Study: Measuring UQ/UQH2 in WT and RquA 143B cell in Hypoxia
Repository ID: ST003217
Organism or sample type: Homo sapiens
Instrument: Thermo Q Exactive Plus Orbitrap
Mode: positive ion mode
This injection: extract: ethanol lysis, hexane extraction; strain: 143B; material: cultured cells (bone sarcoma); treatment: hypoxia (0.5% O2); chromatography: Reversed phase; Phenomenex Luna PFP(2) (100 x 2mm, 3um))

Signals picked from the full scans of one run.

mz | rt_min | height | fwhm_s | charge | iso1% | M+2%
791.612 | 4.52 | 3.1e5 | 1 | - | - | -
661.543 | 4.52 | 1.9e5 | 2 | - | - | -
792.580 | 4.52 | 2.0e6 | 2 | 1 | 63 | -
608.419 | 4.52 | 6.5e5 | 1 | 1 | 38 | 9
795.601 | 4.52 | 5.9e5 | 6 | - | - | -
686.608 | 4.52 | 2.7e5 | 1 | 1 | 48 | -
810.594 | 4.52 | 1.4e6 | 1 | 1 | 43 | -
659.528 | 4.52 | 9.7e5 | 2 | 1 | 47 | -
631.498 | 4.52 | 8.1e5 | 2 | 1 | 38 | 10
665.516 | 4.52 | 3.0e5 | 1 | - | - | -
610.592 | 4.52 | 2.8e5 | 4 | 1 | 48 | -
628.624 | 4.52 | 2.0e5 | 5 | - | - | -
767.586 | 4.53 | 8.2e5 | 4 | - | - | -
806.562 | 4.53 | 4.0e5 | 3 | - | - | -
639.498 | 4.53 | 2.1e5 | 2 | 1 | 29 | -
661.438 | 4.55 | 2.4e5 | 2 | 1 | 45 | -
647.459 | 4.56 | 9.7e5 | 2 | 1 | 47 | 10
812.610 | 4.56 | 3.9e5 | 2 | - | - | -
626.601 | 4.56 | 2.1e5 | 2 | - | - | -
644.597 | 4.56 | 1.9e5 | 3 | 1 | 50 | -
806.554 | 4.58 | 2.8e5 | 3 | 1 | 50 | -
627.455 | 4.58 | 6.5e5 | 2 | 1 | 39 | 10
860.708 | 4.59 | 2.6e5 | 2 | - | - | -
861.701 | 4.59 | 1.8e5 | 3 | - | - | -
834.690 | 4.61 | 1.8e6 | 2 | 1 | 59 | -
812.711 | 4.62 | 1.5e6 | 4 | 1 | 58 | -
794.705 | 4.62 | 7.0e5 | 4 | 1 | 57 | -
623.386 | 4.63 | 4.1e5 | 2 | 1 | 44 | 11
836.590 | 4.65 | 2.2e5 | 2 | - | - | -
764.533 | 4.65 | 2.2e5 | 1 | - | - | -
663.153 | 4.65 | 1.9e5 | 3 | 1 | 49 | -
701.409 | 4.65 | 8.2e5 | 2 | 1 | 51 | 20
731.489 | 4.65 | 4.2e5 | 3 | - | - | -
814.613 | 4.65 | 4.1e5 | 4 | - | - | -
722.500 | 4.65 | 2.0e5 | 3 | - | - | -
750.521 | 4.65 | 6.0e5 | 4 | - | - | -
710.517 | 4.65 | 6.0e5 | 4 | 1 | 18 | -
685.434 | 4.65 | 4.8e6 | 3 | 1 | 48 | 11
708.511 | 4.65 | 4.6e6 | 4 | - | - | -
736.542 | 4.65 | 3.9e6 | 4 | 1 | 51 | 15
663.454 | 4.66 | 6.8e7 | 3 | 1 | 46 | 11
607.391 | 4.66 | 2.3e6 | 3 | 1 | 38 | 9
726.460 | 4.66 | 8.0e5 | 2 | 1 | 52 | 16
663.220 | 4.66 | 4.7e5 | 3 | 1 | 49 | -
680.479 | 4.66 | 1.2e7 | 3 | 1 | 48 | 12
663.688 | 4.66 | 4.4e5 | 2 | 1 | 48 | -
836.564 | 4.66 | 2.6e5 | 1 | - | - | -
709.514 | 4.67 | 2.2e6 | 4 | - | - | -
751.525 | 4.67 | 3.3e5 | 4 | - | - | -
683.488 | 4.67 | 2.4e5 | 3 | - | - | -
836.588 | 4.67 | 2.2e5 | 1 | - | - | -
612.609 | 4.67 | 1.5e6 | 5 | - | - | -
614.623 | 4.67 | 8.8e5 | 5 | 1 | 43 | -
834.677 | 4.71 | 7.2e5 | 4 | 1 | 59 | -
813.694 | 4.71 | 3.7e5 | 3 | - | - | -
781.555 | 4.71 | 1.9e5 | 4 | - | - | -
821.626 | 4.71 | 3.1e5 | 4 | - | - | -
668.595 | 4.72 | 1.6e6 | 2 | 1 | 45 | 11
617.507 | 4.72 | 2.8e5 | 2 | 1 | 42 | -
646.613 | 4.72 | 2.6e6 | 2 | 1 | 48 | 13
720.589 | 4.72 | 1.9e6 | 3 | 1 | 44 | -
768.587 | 4.72 | 1.6e6 | 4 | - | - | -
703.574 | 4.72 | 2.7e5 | 3 | 1 | 54 | -
705.594 | 4.72 | 2.2e5 | 3 | - | - | -
628.602 | 4.72 | 2.2e6 | 2 | 1 | 47 | -
796.614 | 4.72 | 1.5e6 | 4 | 1 | 51 | -
810.595 | 4.72 | 9.8e5 | 4 | - | - | -
814.630 | 4.72 | 7.8e5 | 2 | 1 | 41 | 29
812.609 | 4.72 | 5.7e5 | 3 | - | - | -
820.617 | 4.72 | 5.7e5 | 4 | - | - | -
806.564 | 4.72 | 4.2e5 | 4 | - | - | -
763.591 | 4.72 | 4.1e5 | 7 | - | - | -
836.615 | 4.72 | 3.1e5 | 4 | - | - | -
819.604 | 4.72 | 2.4e5 | 4 | - | - | -
838.619 | 4.72 | 2.0e5 | 3 | - | - | -
717.560 | 4.72 | 2.0e5 | 4 | - | - | -
776.635 | 4.72 | 1.9e5 | 3 | - | - | -
848.682 | 4.72 | 1.8e5 | 3 | - | - | -
690.536 | 4.72 | 1.8e5 | 3 | 1 | 42 | -
692.558 | 4.73 | 5.8e5 | 3 | 1 | 42 | -
780.553 | 4.73 | 3.9e5 | 4 | - | - | -
742.572 | 4.73 | 4.5e5 | 4 | 1 | 48 | -
834.598 | 4.73 | 4.2e5 | 4 | - | - | -
602.587 | 4.73 | 1.0e6 | 3 | - | - | -
620.598 | 4.73 | 1.0e6 | 4 | 1 | 45 | -
603.598 | 4.73 | 4.4e5 | 3 | - | - | -
754.543 | 4.73 | 3.1e5 | 4 | - | - | -
767.575 | 4.73 | 2.3e5 | 4 | - | - | -
642.577 | 4.73 | 6.2e5 | 3 | - | - | -
643.589 | 4.73 | 2.6e5 | 3 | 1 | 23 | -
616.565 | 4.74 | 1.9e5 | 2 | - | - | -
622.614 | 4.81 | 2.0e5 | 4 | - | - | -
616.604 | 4.81 | 5.1e5 | 5 | 1 | 46 | -
634.615 | 4.82 | 5.7e5 | 4 | 1 | 46 | -
610.619 | 4.85 | 3.7e5 | 3 | 1 | 45 | -
638.658 | 4.85 | 1.8e5 | 4 | 1 | 47 | -
608.595 | 4.86 | 1.8e5 | 4 | - | - | -
603.522 | 4.87 | 4.3e5 | 3 | 1 | 40 | -
605.531 | 4.88 | 1.8e5 | 3 | 1 | 37 | -
750.408 | 4.89 | 4.5e5 | 4 | - | - | -
647.459 | 4.89 | 3.9e6 | 2 | 1 | 46 | 11
782.567 | 4.89 | 8.1e5 | 4 | 1 | 45 | -
812.607 | 4.89 | 6.9e5 | 4 | - | - | -
794.596 | 4.89 | 4.9e5 | 4 | - | - | -
811.597 | 4.89 | 4.1e5 | 4 | - | - | -
780.553 | 4.89 | 3.9e5 | 4 | 1 | 50 | -
836.606 | 4.89 | 3.6e5 | 5 | 1 | 47 | -
835.592 | 4.89 | 3.4e5 | 5 | - | - | -
807.567 | 4.89 | 2.0e5 | 5 | - | - | -
824.655 | 4.89 | 2.0e5 | 4 | 1 | 43 | -
705.594 | 4.89 | 1.8e5 | 4 | - | - | -
742.572 | 4.89 | 4.4e5 | 4 | 1 | 47 | -
834.588 | 4.90 | 5.8e5 | 4 | - | - | -
815.631 | 4.90 | 3.3e5 | 4 | - | - | -
752.406 | 4.90 | 2.5e5 | 3 | 1 | 44 | 8
813.623 | 4.90 | 2.6e5 | 4 | - | - | -
751.411 | 4.90 | 2.4e5 | 3 | - | - | -
670.610 | 4.91 | 3.3e6 | 3 | 1 | 47 | 11
630.618 | 4.92 | 5.3e6 | 6 | 1 | 48 | -
610.184 | 4.92 | 1.8e6 | 3 | 1 | 61 | 45
648.629 | 4.92 | 5.6e6 | 6 | 1 | 47 | -
610.613 | 4.95 | 2.3e5 | 3 | - | - | -
604.604 | 4.97 | 1.9e6 | 4 | 1 | 44 | -
622.614 | 4.97 | 1.7e6 | 4 | 1 | 45 | -
644.592 | 4.97 | 3.0e5 | 4 | 1 | 48 | -
616.639 | 4.98 | 1.8e5 | 7 | 1 | 37 | -
606.619 | 5.02 | 3.2e5 | 6 | 1 | 41 | -
650.644 | 5.03 | 2.0e6 | 4 | 1 | 47 | 13
662.645 | 5.05 | 2.7e5 | 5 | 1 | 47 | 16
644.635 | 5.05 | 2.6e5 | 5 | 1 | 44 | -
624.629 | 5.08 | 4.5e5 | 5 | - | - | -
626.626 | 5.09 | 2.6e5 | 28 | - | - | -
610.592 | 5.09 | 2.3e5 | 43 | - | - | -
625.632 | 5.09 | 2.1e5 | 5 | - | - | -
618.619 | 5.10 | 6.3e5 | 5 | 1 | 44 | 15
658.609 | 5.10 | 4.0e5 | 3 | 1 | 50 | -
636.629 | 5.10 | 6.4e5 | 5 | 1 | 48 | -
615.573 | 5.13 | 7.9e5 | 8 | - | - | -
616.575 | 5.13 | 3.6e5 | 5 | - | - | -
638.652 | 5.17 | 2.5e5 | 6 | 1 | 49 | -
676.660 | 5.19 | 6.3e5 | 4 | 1 | 49 | 13
658.650 | 5.19 | 4.8e5 | 4 | - | - | -
659.653 | 5.20 | 2.4e5 | 4 | 1 | 50 | -
684.203 | 5.22 | 1.4e6 | 3 | 1 | 65 | 50
672.626 | 5.24 | 1.1e6 | 5 | 1 | 46 | 11
650.644 | 5.24 | 5.4e6 | 6 | 1 | 48 | -
632.634 | 5.24 | 5.1e6 | 6 | 1 | 45 | 21
864.682 | 5.27 | 2.8e5 | 3 | 1 | 58 | 28
615.622 | 5.27 | 2.5e5 | 5 | - | - | -
635.651 | 5.28 | 3.8e5 | 7 | - | - | -
608.638 | 5.28 | 3.2e5 | 3 | - | - | -
653.664 | 5.40 | 4.2e5 | 6 | - | - | -
652.660 | 5.41 | 9.4e5 | 6 | - | - | -
664.660 | 5.41 | 2.4e5 | 6 | 1 | 50 | -
646.651 | 5.42 | 2.1e5 | 6 | 1 | 52 | -
864.723 | 5.44 | 3.5e5 | 6 | 1 | 60 | 26
615.632 | 5.44 | 3.1e5 | 36 | 1 | 57 | 22
636.665 | 5.61 | 6.8e5 | 5 | 1 | 47 | 13
678.676 | 5.61 | 3.4e5 | 7 | 1 | 48 | 13
660.665 | 5.61 | 2.8e5 | 7 | 1 | 48 | -
848.691 | 5.65 | 5.9e6 | 4 | 1 | 65 | 28
851.704 | 5.66 | 5.5e5 | 4 | - | - | -
870.574 | 5.75 | 2.4e5 | 4 | 1 | 57 | 26
760.221 | 5.77 | 3.8e5 | 5 | 1 | 52 | -
758.222 | 5.78 | 6.2e5 | 5 | - | - | -
759.222 | 5.79 | 4.6e5 | 5 | - | - | -
764.516 | 5.91 | 3.2e5 | 66 | 1 | 51 | -
628.634 | 5.91 | 2.2e5 | 134 | - | - | -
722.496 | 5.91 | 2.1e5 | 67 | - | - | -
790.549 | 6.40 | 2.7e5 | 71 | - | - | -
832.240 | 6.63 | 4.8e5 | 7 | 1 | 83 | 72
835.239 | 6.64 | 1.9e5 | 7 | - | - | -
790.531 | 7.11 | 2.2e5 | 2 | - | - | -
906.259 | 7.70 | 2.4e5 | 11 | 1 | 85 | 83
790.552 | 7.74 | 3.1e5 | 38 | - | - | -
748.614 | 8.65 | 3.0e5 | 9 | - | - | -
748.639 | 8.71 | 2.7e5 | 1 | - | - | -
804.581 | 9.71 | 3.1e5 | 0 | - | - | -
811.594 | 9.71 | 1.6e6 | 1 | - | - | -
838.641 | 9.71 | 8.5e5 | 6 | 1 | 53 | -
870.694 | 9.71 | 7.2e5 | 3 | 1 | 54 | 16
850.666 | 9.71 | 6.8e5 | 3 | 1 | 54 | -
837.627 | 9.71 | 4.3e5 | 2 | - | - | -
825.665 | 9.71 | 4.2e5 | 3 | - | - | -
848.653 | 9.71 | 3.6e5 | 1 | - | - | -
864.662 | 9.71 | 3.1e5 | 3 | - | - | -
868.679 | 9.71 | 1.9e5 | 2 | - | - | -
748.513 | 9.72 | 1.4e7 | 2 | 1 | 52 | 15
788.617 | 9.72 | 1.2e7 | 5 | 1 | 47 | -
766.538 | 9.72 | 1.1e7 | 3 | 1 | 49 | -
740.524 | 9.72 | 8.0e6 | 2 | 1 | 45 | -
768.589 | 9.72 | 6.0e6 | 6 | 1 | 49 | -
796.618 | 9.72 | 5.5e6 | 5 | 1 | 47 | -
790.524 | 9.72 | 5.2e6 | 1 | 1 | 58 | -
774.630 | 9.72 | 4.9e6 | 2 | - | - | -
814.638 | 9.72 | 3.7e6 | 5 | - | - | -
812.614 | 9.72 | 3.1e6 | 6 | - | - | -
834.602 | 9.72 | 3.0e6 | 6 | 1 | 54 | -
770.606 | 9.72 | 2.8e6 | 6 | 1 | 44 | -
780.591 | 9.72 | 2.5e6 | 3 | 1 | 49 | -
